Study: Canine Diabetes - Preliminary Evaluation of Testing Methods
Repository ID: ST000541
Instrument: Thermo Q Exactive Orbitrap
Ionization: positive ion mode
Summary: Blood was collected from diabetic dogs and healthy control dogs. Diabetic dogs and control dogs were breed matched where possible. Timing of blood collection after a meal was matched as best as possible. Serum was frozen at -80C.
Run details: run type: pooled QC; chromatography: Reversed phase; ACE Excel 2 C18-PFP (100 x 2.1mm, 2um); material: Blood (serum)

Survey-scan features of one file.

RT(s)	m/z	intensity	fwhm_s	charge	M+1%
767	299.2572	3.2e5	2	1	17
767	197.5364	1.7e5	2	2	29
767	219.1739	1.4e5	2	-	-
768	70.0125	2.5e5	3	-	-
768	89.0081	4.7e5	2	-	-
769	183.1741	1.2e5	6	-	-
769	77.9985	1.1e5	64	-	-
770	91.0084	1.9e5	18	-	-
770	89.0081	4.9e5	2	-	-
770	214.2524	1.3e5	4	-	-
771	227.2000	1.9e5	2	-	-
771	249.1820	1.2e5	3	-	-
771	90.0085	9.5e4	26	-	-
771	92.5031	1.7e5	7	-	-
772	530.3233	1.3e5	4	-	-
772	70.9910	1.1e5	7	-	-
772	199.1688	2.1e5	9	-	-
773	143.1063	9.0e4	7	-	-
773	82.0221	2.3e5	6	-	-
773	110.9884	2.0e5	2	-	-
773	251.1636	2.0e5	2	1	16
773	77.9986	1.1e5	14	-	-
774	294.2631	2.4e5	2	1	16
774	299.2185	2.2e5	2	1	20
774	277.2366	1.9e5	2	1	18
775	111.0546	1.1e5	7	-	-
775	528.4098	1.4e5	5	1	36
776	110.9889	2.1e5	2	-	-
776	265.1792	1.3e5	2	-	-
777	263.2361	1.1e5	2	-	-
777	228.1238	6.1e5	2	2	26
777	229.1213	2.7e5	2	2	27
777	339.2499	2.6e5	2	1	19
777	227.1236	1.9e5	2	2	23
777	281.2468	7.5e5	2	1	18
777	219.1375	6.1e5	2	2	25
777	317.2678	5.6e5	2	1	22
777	185.1532	3.0e5	6	1	15
777	255.1925	3.8e5	2	1	15
777	233.2105	2.7e5	2	1	17
778	89.0081	5.3e5	7	-	-
778	484.3837	2.4e5	5	-	-
779	89.0081	4.8e5	1	-	-
779	111.0510	2.2e5	36	-	-
779	233.1894	4.4e5	2	1	19
779	185.6264	9.8e4	9	-	-
780	82.0221	2.1e5	9	-	-
780	291.2522	1.2e5	4	-	-
780	70.9910	1.2e5	2	-	-
780	84.0637	4.3e5	8	-	-
780	440.3574	2.9e5	9	1	33
780	227.2001	1.0e5	3	-	-
780	110.9880	1.9e5	3	-	-
780	70.0125	2.0e5	5	-	-
781	250.1180	5.6e5	3	1	13
782	89.0081	5.2e5	3	-	-
782	97.0760	2.7e5	45	-	-
782	259.1897	2.7e5	2	1	20
782	92.5032	2.0e5	8	-	-
782	397.3347	1.0e5	5	-	-
782	70.9910	1.3e5	3	-	-
783	197.1895	2.3e5	4	-	-
783	401.2868	1.7e5	6	1	26
783	102.0065	1.1e5	3	-	-
783	110.9897	2.2e5	4	-	-
783	396.3312	4.1e5	6	-	-
784	84.0637	4.5e5	5	-	-
784	162.0758	1.8e5	3	-	-
785	88.5089	1.1e5	21	-	-
785	89.0081	6.0e5	3	-	-
785	70.0125	2.2e5	13	-	-
786	357.2602	2.6e5	5	-	-
786	92.5032	2.1e5	5	-	-
786	352.3056	4.7e5	5	1	21
786	335.2782	2.4e5	6	1	23
786	102.0614	1.0e5	4	-	-
787	213.1843	1.3e5	4	-	-
787	111.0518	2.1e5	5	-	-
788	111.5188	5.7e5	7	-	-
788	70.9910	1.2e5	4	-	-
788	217.1218	1.1e5	5	-	-
788	90.0085	1.0e5	22	-	-
788	208.0983	8.9e4	2	-	-
788	110.8973	9.7e4	2	-	-
788	295.1896	3.9e5	3	1	20
788	197.1532	2.3e5	4	1	17
788	484.3835	1.2e5	3	1	38
789	308.2787	4.4e5	5	1	21
789	313.2341	3.5e5	6	-	-
789	291.2522	2.7e5	6	1	22
789	89.0081	5.8e5	2	-	-
789	82.0221	1.8e5	11	-	-
790	399.2632	9.0e4	57	-	-
790	229.2714	9.4e4	6	-	-
791	228.2680	6.0e5	7	-	-
792	84.0637	4.4e5	7	-	-
792	440.3574	1.9e5	3	1	26
792	410.7611	1.2e5	63	-	-
792	70.9910	1.2e5	10	-	-
792	269.2082	1.7e5	6	1	17
793	247.2261	1.3e5	5	-	-
793	89.0081	5.7e5	4	-	-
793	199.1689	3.8e5	3	1	14
794	396.3312	2.2e5	4	1	30
794	111.5188	5.2e5	3	-	-
795	91.0084	2.5e5	25	-	-
795	88.5089	1.1e5	4	-	-
795	401.2868	1.1e5	2	-	-
795	89.0081	5.6e5	2	-	-
795	92.5032	2.0e5	7	-	-
796	110.9900	2.3e5	12	-	-
796	84.0637	4.4e5	3	-	-
796	255.2312	9.8e4	3	-	-
797	78.9987	1.1e5	26	-	-
797	259.1898	9.1e4	2	-	-
797	89.0081	6.1e5	3	-	-
797	92.5032	2.2e5	2	-	-
797	357.2603	1.4e5	3	1	27
798	109.0225	7.8e5	125	-	-
798	84.0637	4.7e5	3	-	-
798	352.3062	2.8e5	3	1	22
798	398.7610	1.9e5	83	-	-
798	111.0517	2.2e5	9	-	-
798	335.2780	1.3e5	4	1	28
799	70.0125	1.6e5	20	-	-
799	82.0221	1.7e5	24	-	-
799	88.5089	9.8e4	3	-	-
799	99.0138	1.9e5	11	-	-
799	91.0084	2.8e5	3	-	-
799	110.9890	2.5e5	2	-	-
799	70.9910	1.5e5	1	-	-
799	111.9868	9.3e4	13	-	-
799	102.0069	9.2e4	8	-	-
800	311.1256	1.0e5	3	-	-
800	308.2787	2.9e5	4	1	21
800	313.2342	2.2e5	4	1	24
800	291.2521	2.1e5	4	-	-
800	221.1165	9.7e4	3	-	-
801	91.0084	2.9e5	3	-	-
801	267.1712	3.5e5	2	1	12
802	92.5032	2.4e5	9	-	-
802	202.5088	1.1e5	79	-	-
802	89.0081	6.0e5	3	-	-
802	92.0061	9.2e4	3	-	-
803	70.9910	1.2e5	4	-	-
803	167.0700	7.1e5	3	1	10
803	84.0637	4.9e5	8	-	-
803	200.2004	1.6e5	3	-	-
803	258.2784	2.2e5	3	1	14
803	211.2053	9.7e4	7	-	-
804	89.0081	5.9e5	2	-	-
804	91.0083	2.8e5	2	-	-
804	97.5144	2.2e5	8	-	-
804	119.0134	2.1e5	91	-	-
804	116.5240	3.2e5	89	-	-
804	167.9982	1.9e5	98	-	-
804	90.0085	9.0e4	5	-	-
805	85.0760	2.9e5	2	-	-
805	158.9858	1.4e5	156	-	-
805	113.0704	1.2e5	2	-	-
805	77.9985	1.1e5	37	-	-
805	89.0081	6.3e5	2	-	-
805	149.9878	1.0e5	80	-	-
805	153.9930	1.0e5	93	-	-
805	91.0274	1.6e5	7	-	-
805	70.9910	1.4e5	3	-	-
806	110.8975	9.9e4	2	-	-
806	92.0062	9.4e4	2	-	-
806	396.3311	2.6e5	2	1	23
807	394.3284	1.4e5	2	1	29
807	269.2084	1.4e5	5	-	-
807	247.2261	9.2e4	5	-	-
807	372.3460	9.1e4	2	-	-
808	89.0081	6.4e5	2	-	-
808	91.0084	3.0e5	6	-	-
808	111.9856	9.5e4	6	-	-
808	84.0637	4.0e5	1	-	-
809	92.0063	1.0e5	2	-	-
809	89.0081	6.2e5	3	-	-
809	211.1687	1.2e5	6	-	-
809	355.2233	1.1e5	2	-	-
810	357.2602	4.9e5	2	1	21
810	335.2781	4.7e5	2	1	20
810	97.5144	2.2e5	48	-	-
810	99.0138	1.7e5	9	-	-
810	249.1840	9.5e4	3	-	-
811	89.0081	5.8e5	1	-	-
811	91.0082	2.5e5	1	-	-
812	92.0063	9.6e4	3	-	-
812	279.1584	6.8e5	2	1	19
812	149.0230	4.2e5	2	1	11
812	167.0334	3.4e5	2	-	-
812	85.0760	2.0e5	3	-	-
812	70.9910	1.5e5	8	-	-
812	111.0506	2.5e5	14	-	-
812	282.2784	1.5e5	3	-	-
813	111.5188	5.5e5	1	-	-
813	314.2375	1.7e5	3	-	-
813	322.2714	1.2e5	2	-	-
813	300.2890	8.9e4	2	-	-
813	225.1481	1.2e5	2	-	-
813	322.2943	1.1e5	2	-	-
813	89.0081	6.2e5	3	-	-
813	114.5161	1.2e5	84	-	-
813	90.0085	1.0e5	9	-	-
813	88.5089	9.6e4	21	-	-
814	337.1036	2.5e5	2	1	21
814	149.0595	1.2e5	3	-	-
814	91.0055	1.1e5	4	-	-
815	199.1688	6.5e5	3	1	12
815	445.3108	1.2e5	2	-	-
815	269.1145	1.1e5	2	2	30
815	499.3132	9.6e4	3	1	40
815	181.1583	1.6e5	3	-	-
815	457.3029	1.4e5	2	-	-
816	248.6013	1.3e5	2	-	-
816	111.0544	1.3e5	9	-	-
816	444.3077	4.4e5	2	-	-
816	430.2920	2.1e5	2	1	27
816	120.0555	2.0e5	9	-	-
816	84.0637	4.8e5	12	-	-
816	97.0760	3.0e5	14	-	-
816	92.0064	1.0e5	3	-	-
816	271.2261	9.2e4	2	-	-
816	89.0081	6.3e5	1	-	-
816	91.0082	2.4e5	1	-	-
817	85.0760	4.3e5	1	-	-
817	156.9903	3.9e5	296	-	-
817	92.5032	2.4e5	12	-	-
817	91.0082	2.7e5	1	-	-
817	89.0081	6.5e5	1	-	-
817	269.2081	3.8e5	3	1	15
817	115.9640	9.4e4	118	-	-
818	247.2261	3.7e5	3	1	14
818	113.0705	1.1e5	3	-	-
819	91.0081	2.2e5	1	-	-
819	91.0275	1.7e5	13	-	-
819	223.9878	4.4e5	176	-	-
819	92.0063	9.2e4	3	-	-
819	195.9930	6.8e5	130	-	-
819	89.0081	5.9e5	2	-	-
819	125.5294	1.9e5	80	-	-
820	91.0082	2.4e5	1	-	-
820	111.1422	9.0e4	1	-	-
820	102.0658	9.0e4	36	-	-
820	240.2314	1.3e5	15	-	-
820	89.0081	6.3e5	1	-	-
820	91.0084	3.2e5	3	-	-
820	111.9857	1.1e5	5	-	-
821	110.9889	2.8e5	15	-	-
821	92.0061	9.3e4	3	-	-
821	84.0637	4.9e5	2	-	-
821	193.5035	1.9e5	90	-	-
821	109.0226	7.0e5	35	-	-
821	89.0081	6.0e5	1	-	-
821	70.9910	1.5e5	9	-	-
821	282.2784	1.5e5	3	1	23
821	184.4851	1.4e5	79	-	-
822	89.0081	6.6e5	3	-	-
822	85.0760	3.3e5	1	-	-
822	113.0704	1.6e5	1	-	-
822	103.0864	9.0e4	1	-	-
823	113.5180	4.3e5	262	-	-
823	131.0223	1.4e5	93	-	-
823	211.2053	1.0e5	10	-	-
823	174.9566	1.1e5	123	-	-
823	92.0063	9.0e4	3	-	-
824	91.0083	2.7e5	2	-	-
824	92.5032	2.7e5	8	-	-
825	99.0138	1.7e5	12	-	-
825	108.0228	1.9e5	88	-	-
825	70.9910	1.9e5	6	-	-
825	85.0760	7.4e5	1	-	-
825	89.0081	6.3e5	3	-	-
825	113.0705	3.1e5	1	-	-
826	91.0274	1.4e5	3	-	-
826	316.3201	1.4e5	3	1	29
827	347.1244	1.1e5	3	1	26
827	279.1009	4.7e5	2	1	23
827	99.0137	1.7e5	8	-	-
827	325.1424	9.6e4	3	-	-
827	251.0695	2.1e5	2	1	22
827	82.0220	9.9e4	2	-	-
827	98.5150	9.9e4	1	-	-
827	78.9987	9.6e4	24	-	-
828	89.0081	6.4e5	1	-	-
828	85.0760	6.1e5	1	-	-
828	103.0864	1.2e5	2	-	-
829	92.0063	9.8e4	5	-	-
829	207.5009	9.5e4	51	-	-
829	111.9849	9.2e4	8	-	-
829	91.0083	2.9e5	2	-	-
830	97.0760	2.9e5	13	-	-
830	85.0760	6.1e5	1	-	-
830	91.0082	2.8e5	1	-	-
830	91.0274	1.1e5	4	-	-
830	204.1379	5.8e5	3	1	15
830	119.0254	1.5e5	107	-	-
830	70.9910	1.5e5	2	-	-
831	383.1931	3.0e5	2	1	27
831	205.0967	5.9e5	2	1	12
831	94.0451	3.3e5	27	-	-
831	188.0701	2.3e5	2	-	-
831	361.2113	1.1e5	2	1	17
831	282.9095	1.1e5	104	-	-
831	305.1487	9.2e4	2	-	-
831	70.9910	1.5e5	6	-	-
832	85.0760	4.6e5	1	-	-
832	91.0274	1.1e5	1	-	-
832	103.0864	1.0e5	2	-	-
832	92.0062	9.8e4	2	-	-
833	92.0062	9.0e4	2	-	-
833	445.2552	2.5e5	2	1	37
833	405.2626	1.9e5	3	-	-
833	91.0274	9.0e4	1	-	-
833	181.9879	3.9e5	258	-	-
833	389.1107	3.8e5	3	1	39
833	411.0927	2.8e5	3	1	33
833	406.7475	1.2e5	52	-	-
833	406.1373	1.2e5	2	-	-
833	111.1424	9.7e4	1	-	-
834	371.1001	1.4e5	2	-	-
834	85.0760	5.7e5	1	-	-
834	92.5031	2.5e5	7	-	-
834	89.0081	6.3e5	8	-	-
834	88.5088	9.8e4	17	-	-
834	209.1531	5.4e5	3	1	14
834	91.0084	3.0e5	7	-	-
834	130.5330	1.3e5	103	-	-
836	119.0894	1.0e5	192	-	-
836	91.0273	9.0e4	1	-	-
836	85.0760	4.8e5	2	-	-
836	327.2499	1.1e5	3	-	-
836	305.2677	9.1e4	6	-	-
836	99.0137	1.5e5	17	-	-
837	322.2942	1.4e5	3	1	23
837	92.0061	9.0e4	3	-	-
837	70.9910	1.6e5	2	-	-
837	88.0756	1.9e5	61	-	-
838	111.1422	1.2e5	2	-	-
838	98.5149	8.9e4	1	-	-
839	89.0081	6.8e5	3	-	-
839	91.0084	3.2e5	4	-	-
839	113.0704	1.8e5	3	-	-
839	110.8971	1.1e5	3	-	-
839	85.0760	5.0e5	1	-	-
839	352.2894	1.1e5	10	-	-
840	325.1424	1.1e5	2	1	34
840	126.1026	9.4e4	3	-	-
840	316.3202	1.2e5	3	1	14
841	85.0760	7.2e5	1	-	-
841	103.0864	1.7e5	1	-	-
841	88.5088	1.0e5	1	-	-
841	196.4934	1.0e5	75	-	-
841	89.0081	6.3e5	2	-	-
841	92.0058	9.4e4	1	-	-
842	70.9910	1.8e5	7	-	-
842	134.0445	2.0e5	2	-	-
843	410.3467	1.6e5	3	-	-
843	89.0081	5.9e5	3	-	-
844	85.0760	6.5e5	1	-	-
844	111.1415	9.0e4	1	-	-
844	110.8974	1.0e5	3	-	-
845	91.0084	3.0e5	4	-	-
845	85.0760	6.1e5	1	-	-
845	92.0063	9.0e4	2	-	-
846	89.0081	6.0e5	2	-	-
846	110.9894	2.8e5	20	-	-
846	88.5088	9.0e4	13	-	-
847	89.0081	6.6e5	2	-	-
847	283.2238	1.1e5	3	-	-
847	261.2418	1.0e5	3	-	-
847	92.0061	9.4e4	1	-	-
847	249.1842	4.3e5	2	1	16
847	366.3206	4.3e5	2	-	-
847	113.0704	2.8e5	1	-	-
847	371.2759	1.9e5	2	1	26
847	126.1026	1.5e5	1	-	-
847	349.2937	1.7e5	2	1	26
847	283.2625	9.4e4	3	-	-
848	91.0083	2.7e5	2	-	-
848	92.5032	2.6e5	16	-	-
848	113.0705	2.6e5	1	-	-
848	140.0816	9.4e4	1	-	-
848	85.0760	7.4e5	1	-	-
848	103.0864	1.6e5	1	-	-
848	128.1181	1.4e5	1	-	-
848	126.1027	1.3e5	1	-	-
848	128.0818	1.2e5	1	-	-
848	98.5150	1.0e5	34	-	-
849	363.2188	3.6e5	2	1	20
849	111.1426	9.6e4	2	-	-
850	85.0760	6.4e5	2	-	-
850	109.0225	5.3e5	1	-	-
850	103.0864	2.2e5	1	-	-
850	92.0063	1.0e5	2	-	-
850	89.0081	6.0e5	2	-	-
850	113.0705	2.5e5	1	-	-
850	126.1026	1.5e5	1	-	-
850	128.0818	1.0e5	1	-	-
